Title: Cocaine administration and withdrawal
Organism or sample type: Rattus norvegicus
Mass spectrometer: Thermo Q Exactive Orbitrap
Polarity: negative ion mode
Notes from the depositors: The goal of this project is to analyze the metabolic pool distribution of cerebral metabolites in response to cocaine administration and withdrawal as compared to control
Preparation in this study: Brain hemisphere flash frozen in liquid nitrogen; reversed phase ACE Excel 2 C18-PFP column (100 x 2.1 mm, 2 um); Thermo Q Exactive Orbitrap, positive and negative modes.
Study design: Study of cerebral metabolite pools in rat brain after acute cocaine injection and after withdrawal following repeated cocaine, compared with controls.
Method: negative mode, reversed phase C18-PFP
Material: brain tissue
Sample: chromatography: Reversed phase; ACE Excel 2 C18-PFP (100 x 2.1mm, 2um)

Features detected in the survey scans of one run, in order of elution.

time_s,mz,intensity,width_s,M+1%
299,602.9,7.4e3,2,-
299,374.3,7.0e3,2,-
299,488.3,6.7e3,2,-
299,518.5,6.3e3,4,-
300,343.4,2.4e4,3,-
300,195.1,2.3e4,2,-
300,752.9,1.8e4,3,-
300,250.9,1.1e4,4,-
300,286.9,8.2e3,4,-
300,268.2,7.8e3,6,-
300,933.5,7.6e3,2,39
300,583.4,6.1e3,4,-
300,973.2,6.1e3,3,-
300,953.4,5.7e3,5,-
300,559.2,5.3e3,6,-
300,432.4,5.3e3,6,-
300,990.4,9.3e3,3,-
300,716.3,8.9e3,3,-
300,620.1,7.8e3,7,-
300,264.4,7.7e3,7,-
300,323.3,5.9e3,4,-
300,873.4,5.5e3,3,-
300,574.3,5.3e3,8,-
301,596.7,2.1e4,4,57
301,513.2,1.8e4,4,-
301,950.6,1.6e4,4,-
301,619.0,1.1e4,3,-
301,465.4,1.1e4,4,-
301,472.7,9.9e3,2,-
301,355.2,9.7e3,2,-
301,966.8,8.5e3,4,-
301,505.3,8.1e3,4,-
301,453.2,8.1e3,3,-
301,843.0,7.8e3,2,-
301,818.7,7.0e3,4,-
301,926.5,6.7e3,4,-
301,906.0,6.1e3,6,-
301,443.2,6.0e3,5,-
301,851.4,5.9e3,2,-
301,741.2,5.9e3,6,-
